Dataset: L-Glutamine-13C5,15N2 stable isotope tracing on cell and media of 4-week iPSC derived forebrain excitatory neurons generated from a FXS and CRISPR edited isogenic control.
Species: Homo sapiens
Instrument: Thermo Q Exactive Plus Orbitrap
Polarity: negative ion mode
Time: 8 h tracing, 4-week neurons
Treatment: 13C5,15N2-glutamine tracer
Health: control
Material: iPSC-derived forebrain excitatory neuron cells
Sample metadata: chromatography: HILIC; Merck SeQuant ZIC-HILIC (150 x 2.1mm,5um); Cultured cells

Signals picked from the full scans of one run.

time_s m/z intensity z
404 354.032 2.7e6 1
404 220.101 1.1e6 -
404 140.985 9.9e5 -
406 135.044 1.1e6 -
406 253.086 1.7e6 1
410 202.048 9.4e5 1
414 106.040 2.1e7 -
420 136.051 2.1e6 -
422 106.040 2.6e7 -
426 107.035 1.7e7 1
426 118.040 4.1e6 -
426 137.035 1.3e6 -
426 158.046 1.1e6 -
426 117.020 9.8e5 -
426 135.055 9.7e5 -
427 164.038 2.0e6 -
432 165.040 5.7e6 1
433 279.053 2.2e6 1
435 106.040 3.4e7 1
435 90.008 2.5e6 -
435 225.089 9.1e5 1
435 156.056 8.3e5 -
436 135.029 5.7e7 1
436 132.056 8.6e6 1
436 145.051 8.0e6 -
436 131.035 6.0e6 1
436 148.051 4.1e6 1
436 157.051 3.9e6 1
436 122.035 3.8e6 -
436 134.035 3.7e6 1
436 120.056 3.7e6 1
436 130.040 3.6e6 1
436 171.067 3.4e6 -
436 121.051 3.1e6 1
436 163.062 3.1e6 -
436 136.050 3.1e6 1
436 133.051 3.0e6 1
436 159.067 2.7e6 -
436 175.062 2.4e6 1
436 186.078 2.4e6 1
436 147.067 2.2e6 -
436 124.050 2.1e6 -
436 107.024 2.1e6 -
436 162.066 2.0e6 1
436 189.077 1.9e6 1
436 121.040 1.7e6 -
436 187.062 1.7e6 -
436 253.086 1.7e6 1
436 160.051 1.5e6 -
436 172.062 1.5e6 -
436 198.078 1.5e6 -
436 146.035 1.4e6 -
436 177.077 1.4e6 -
436 75.007 1.3e6 -
436 146.071 1.3e6 -
436 173.082 1.3e6 -
436 116.024 1.2e6 -
436 119.024 1.2e6 -
436 125.034 1.2e6 -
436 210.078 1.1e6 -
436 214.073 1.0e6 -
436 164.046 1.0e6 -
436 213.089 1.0e6 -
436 191.056 1.0e6 -
436 201.078 1.0e6 -
436 183.067 9.9e5 -
436 185.083 9.0e5 -
436 152.046 8.9e5 -
436 123.019 8.8e5 -
436 117.020 8.3e5 -
436 166.061 8.3e5 -
439 239.003 1.6e6 -
439 160.841 9.3e5 -
439 162.838 8.8e5 -
440 326.092 6.9e6 1
440 208.934 3.3e6 -
440 210.931 1.3e6 -
440 232.924 1.2e6 -
440 130.888 1.1e6 -
440 128.891 1.0e6 -
442 96.968 4.0e6 -
442 190.072 2.7e6 1
442 118.050 2.1e6 -
442 285.046 2.1e6 -
442 98.966 1.6e6 -
442 92.927 1.4e6 -
442 286.912 1.2e6 -
442 94.924 1.0e6 -
443 217.048 1.4e7 1
443 85.028 1.5e6 -
443 318.096 1.8e6 -
445 129.018 1.3e7 1
445 191.019 4.3e6 1
445 181.071 3.0e6 1
445 93.008 2.0e6 -
445 144.056 1.5e6 -
445 173.046 1.4e6 -
445 202.073 1.4e6 -
445 216.089 1.1e6 -
445 184.062 1.0e6 -
447 197.807 1.1e6 -
447 195.810 8.4e5 -
450 137.035 1.2e6 -
453 95.024 1.8e6 -
453 114.018 9.7e5 -
453 468.153 1.4e6 1
453 236.077 8.5e5 -
455 83.024 9.2e6 1
455 92.024 3.3e6 -
455 82.028 3.2e6 -
455 107.024 2.3e6 -
455 82.040 1.9e6 -
455 108.019 1.7e6 -
455 110.035 1.7e6 -
455 94.003 1.1e6 -
455 138.066 1.1e6 -
455 111.019 1.0e6 -
455 76.003 8.7e5 -
456 280.104 2.5e7 1
456 160.061 5.0e6 1
457 215.032 5.4e7 1
457 85.028 2.9e6 -
457 125.023 8.9e5 -
459 89.023 1.2e7 -
459 133.051 2.6e6 -
460 71.012 8.3e6 -
460 355.118 5.0e6 1
463 131.035 1.8e6 -
463 95.013 9.8e5 -
463 298.114 1.9e7 1
464 118.050 4.7e7 1
464 193.065 1.9e7 1
464 89.023 1.2e7 -
464 74.023 2.4e6 -
464 211.075 1.9e6 -
464 373.129 1.3e6 1
464 76.969 1.1e6 -
464 352.094 8.7e5 1
465 353.090 2.9e6 1
466 165.040 2.3e7 1
466 91.029 3.0e6 -
467 132.056 5.6e6 -
467 131.035 3.1e6 1
467 90.008 1.3e6 -
470 224.093 6.2e6 1
472 71.012 1.0e7 -
472 85.028 3.6e6 -
473 132.056 5.7e6 -
473 220.101 3.0e6 1
474 107.035 1.2e7 -
474 83.012 1.4e6 -
474 114.027 1.2e6 -
475 366.109 1.4e7 -
476 367.105 5.5e7 1
476 237.091 2.1e6 1
476 546.173 1.9e6 -
476 95.012 1.6e6 -
476 75.007 1.5e6 -
476 88.039 1.4e6 -
476 282.065 1.4e6 1
476 295.043 1.0e6 -
476 547.169 8.2e6 -
477 154.061 2.7e7 1
477 89.023 2.1e7 -
477 94.979 7.5e6 -
477 334.126 9.0e5 1
479 314.126 1.3e8 1
479 113.023 2.7e7 -
479 194.083 2.3e7 1
479 161.045 2.1e7 1
479 179.055 2.1e7 1
479 71.012 1.4e7 1
479 101.023 1.1e7 1
479 85.028 5.3e6 1
479 119.034 5.1e6 -
479 143.034 4.9e6 -
479 181.084 3.8e6 1
479 87.007 3.7e6 1
479 281.027 3.0e6 1
479 359.120 3.0e6 1
479 313.122 2.6e6 -
479 313.129 1.9e6 -
479 548.173 1.8e6 1
479 125.023 1.6e6 1
479 149.045 1.4e6 -
479 307.115 1.3e6 1
479 97.028 9.4e5 -
479 269.133 2.5e6 1
479 316.115 1.4e6 1
480 91.029 3.7e6 -
480 75.007 1.9e6 -
480 99.007 1.2e6 -
480 72.992 1.2e6 -
480 108.019 1.2e6 -
480 225.061 8.7e5 -
481 131.034 3.3e6 -
481 136.051 2.5e6 -
481 172.062 1.2e6 -
481 629.259 1.1e6 1
481 173.046 1.1e6 -
482 346.056 1.3e6 1
483 195.050 1.2e7 1
483 152.064 9.8e5 -
483 502.175 5.3e6 1
483 501.179 1.4e6 -
484 383.100 2.1e6 1
484 152.078 1.3e6 -
484 489.188 8.5e5 1
485 332.136 1.8e7 1
486 151.075 4.1e6 -
486 145.061 2.3e6 -
486 154.076 1.2e6 -
486 124.006 9.7e5 -
488 91.029 2.5e6 -
488 146.058 1.0e6 -
488 107.078 8.6e5 -
490 152.072 1.9e8 -
490 134.061 1.2e7 -
490 151.068 5.0e6 -
490 454.138 1.0e6 1
490 87.039 8.3e5 -
490 327.135 3.1e6 -
491 134.048 1.6e7 -
493 146.045 3.4e6 1
493 266.088 1.2e7 1
494 91.029 2.3e6 1
494 131.035 2.0e6 -
497 494.190 3.9e6 1
498 193.035 1.0e6 -
499 341.109 1.3e6 1
504 265.083 1.2e6 -
513 81.044 1.7e6 -
513 82.040 1.5e6 -
513 111.055 8.6e5 -
513 94.003 8.3e5 -
514 106.040 2.6e7 1
514 104.034 1.5e7 1
514 107.035 1.2e7 1
514 109.039 7.6e6 1
514 83.024 6.2e6 1
514 132.056 5.8e6 1
514 145.051 5.8e6 1
514 91.029 4.2e6 1
514 131.035 3.8e6 1
514 148.051 3.2e6 1
514 122.035 3.2e6 1
514 74.023 3.2e6 -
514 136.051 2.9e6 1
514 134.035 2.7e6 1
514 92.024 2.7e6 -
514 118.040 2.6e6 1
514 130.040 2.6e6 -
514 163.062 2.5e6 -
514 120.056 2.5e6 1
514 157.051 2.5e6 -
514 82.028 2.4e6 -
514 171.067 2.3e6 1
514 105.045 2.3e6 1
514 133.051 2.2e6 1
514 159.067 2.1e6 1
514 150.066 1.9e6 -
514 107.024 1.8e6 -
514 90.008 1.7e6 -
514 123.055 1.7e6 1
514 124.050 1.7e6 -
514 175.062 1.7e6 1
514 186.078 1.6e6 -
514 147.067 1.6e6 -
514 108.019 1.5e6 -
514 162.066 1.5e6 -
514 93.008 1.4e6 -
514 284.099 1.4e6 1
514 95.024 1.4e6 -
514 110.035 1.4e6 -
514 151.062 1.4e6 -
514 189.077 1.3e6 1
514 99.019 1.3e6 -
514 149.046 1.2e6 -
514 172.062 1.2e6 -
514 202.073 1.1e6 -
514 144.056 1.1e6 -
514 177.077 1.1e6 -
514 160.051 1.1e6 -
514 125.034 1.0e6 -
514 137.035 9.8e5 -
514 173.046 9.8e5 -
514 198.078 9.8e5 -
514 119.024 9.7e5 -
514 146.071 9.6e5 -
514 146.035 9.4e5 -
514 138.066 9.0e5 -
514 116.024 8.8e5 -
514 173.082 8.4e5 -
514 97.039 8.4e5 -
516 121.051 2.4e6 1
516 231.060 1.2e6 1
517 187.062 1.1e6 -
517 133.040 8.3e5 -
518 174.040 2.2e6 -
531 91.029 4.3e6 -
531 76.987 9.3e5 -
537 117.019 8.6e5 -
547 172.957 2.1e6 -
549 112.039 1.6e6 1
563 307.151 5.6e6 1
565 91.029 3.2e6 -
569 193.035 1.9e6 1
572 106.040 1.4e7 -
575 179.055 5.4e6 1
575 133.013 1.4e6 1
578 90.008 1.2e6 -
595 106.040 1.6e7 -
595 335.158 5.9e6 1
598 469.204 2.7e6 1
598 91.029 2.7e6 -
598 308.155 1.2e6 -
601 307.151 8.6e6 -
601 187.108 1.8e6 -
603 145.097 9.0e5 -
615 440.133 9.2e5 1
618 106.040 1.4e7 -
624 106.040 9.8e6 -
627 94.979 5.3e6 -
632 91.029 2.1e6 -
634 88.987 4.1e6 1
635 210.972 9.1e5 -
638 288.950 1.7e6 -
641 96.959 6.0e6 -
641 313.004 1.1e6 1
642 165.040 1.4e6 1
645 91.029 2.0e6 -
645 138.970 8.3e5 -
647 96.959 3.7e7 1
647 194.927 8.2e6 -
647 216.909 2.0e6 -
647 174.937 1.7e6 -
651 106.040 1.7e7 -
651 91.029 3.1e6 -
653 191.019 8.3e5 -
659 307.152 1.9e6 1
670 106.040 1.1e7 -
676 106.040 1.2e7 -
685 91.029 2.5e6 -
692 106.040 1.5e7 -
702 108.019 1.3e6 -
702 116.024 8.9e5 -
703 106.040 1.5e7 -
706 131.035 3.6e6 -
706 119.024 9.1e5 -
721 106.040 1.9e7 -
721 145.051 5.2e6 1
721 134.035 2.7e6 -
721 163.062 2.6e6 -
721 157.051 2.3e6 1
721 171.067 2.2e6 -
721 130.040 2.0e6 -
721 159.067 1.8e6 -
721 147.067 1.5e6 -
721 186.078 1.4e6 -
721 189.078 1.3e6 1
721 149.046 1.2e6 -
721 187.062 1.2e6 -
721 172.062 1.0e6 -
721 173.046 1.0e6 -
721 146.035 9.9e5 -
721 160.051 9.7e5 -
721 144.056 9.5e5 -
721 216.089 8.5e5 -
724 202.073 1.0e6 -
738 83.024 5.7e6 -
738 148.051 3.4e6 -
738 136.051 2.7e6 -
738 82.029 2.1e6 1
738 107.024 1.5e6 -
738 110.035 1.3e6 -
738 125.035 9.7e5 -
752 91.029 3.9e6 1
752 122.035 3.5e6 -
752 175.062 1.9e6 1
752 90.008 1.7e6 -
752 93.008 1.4e6 -
754 313.186 8.9e5 1
755 145.097 1.3e7 1
757 94.979 5.2e6 -
762 130.086 2.0e6 -
764 194.905 1.3e6 -
765 116.927 1.7e6 -
771 106.040 1.1e7 -
775 172.957 2.1e6 -
778 94.979 5.3e6 -
784 369.198 1.4e6 1
786 173.104 1.1e7 1
786 131.082 2.5e6 -
786 195.086 1.1e6 1
787 106.040 9.3e6 -
796 136.051 1.8e6 1
812 106.040 1.2e7 -
816 91.029 2.5e6 -
817 136.051 2.0e6 -
823 106.040 1.1e7 -
